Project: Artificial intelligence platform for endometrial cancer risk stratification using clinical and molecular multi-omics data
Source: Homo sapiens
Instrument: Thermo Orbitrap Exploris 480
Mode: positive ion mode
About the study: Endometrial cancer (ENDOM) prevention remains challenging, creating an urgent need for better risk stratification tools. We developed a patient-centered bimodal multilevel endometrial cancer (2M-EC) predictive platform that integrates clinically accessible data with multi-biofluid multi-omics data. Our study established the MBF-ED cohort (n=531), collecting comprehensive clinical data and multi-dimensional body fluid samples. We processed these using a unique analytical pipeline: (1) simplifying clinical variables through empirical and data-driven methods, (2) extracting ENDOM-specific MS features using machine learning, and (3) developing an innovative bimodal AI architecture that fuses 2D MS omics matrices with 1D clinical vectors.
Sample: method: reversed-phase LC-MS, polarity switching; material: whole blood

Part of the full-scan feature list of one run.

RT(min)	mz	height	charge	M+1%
3.88	140.002	1.6e7	-	-
3.95	197.128	7.2e6	1	11
4.00	79.018	6.8e6	-	-
4.03	195.088	2.6e7	1	8
4.08	102.128	1.1e7	-	-
4.18	98.975	1.2e7	-	-
4.28	158.012	7.8e6	-	-
4.32	260.186	1.1e7	1	13
4.55	249.095	9.6e6	1	8
4.56	98.975	8.6e6	-	-
4.66	102.128	1.7e7	-	-
4.70	102.128	1.8e7	-	-
4.72	98.975	7.7e6	-	-
4.77	102.128	1.8e7	-	-
4.84	102.128	2.0e7	-	-
4.90	220.097	7.8e7	1	14
4.90	202.086	5.7e7	1	13
4.90	242.079	1.5e7	1	14
4.90	264.061	7.7e6	1	11
4.99	286.201	2.5e7	1	17
5.00	116.107	7.0e6	-	-
5.04	601.265	9.7e6	1	41
5.09	239.091	7.4e7	1	14
5.09	279.084	2.9e7	1	14
5.09	179.070	6.5e6	1	11
5.09	301.066	6.4e6	1	12
5.10	102.128	2.6e7	-	-
5.10	88.112	6.8e6	-	-
5.13	185.115	6.4e6	1	7
5.17	301.118	7.1e6	1	17
5.22	102.128	2.6e7	-	-
5.23	367.140	8.6e6	1	22
5.38	102.128	3.0e7	-	-
5.42	171.149	2.4e7	1	10
5.42	88.112	8.4e6	-	-
5.46	310.201	6.6e6	1	19
5.48	102.128	3.3e7	-	-
5.52	102.128	3.7e7	1	6
5.52	288.217	2.6e7	1	17
5.71	363.216	2.2e7	1	23
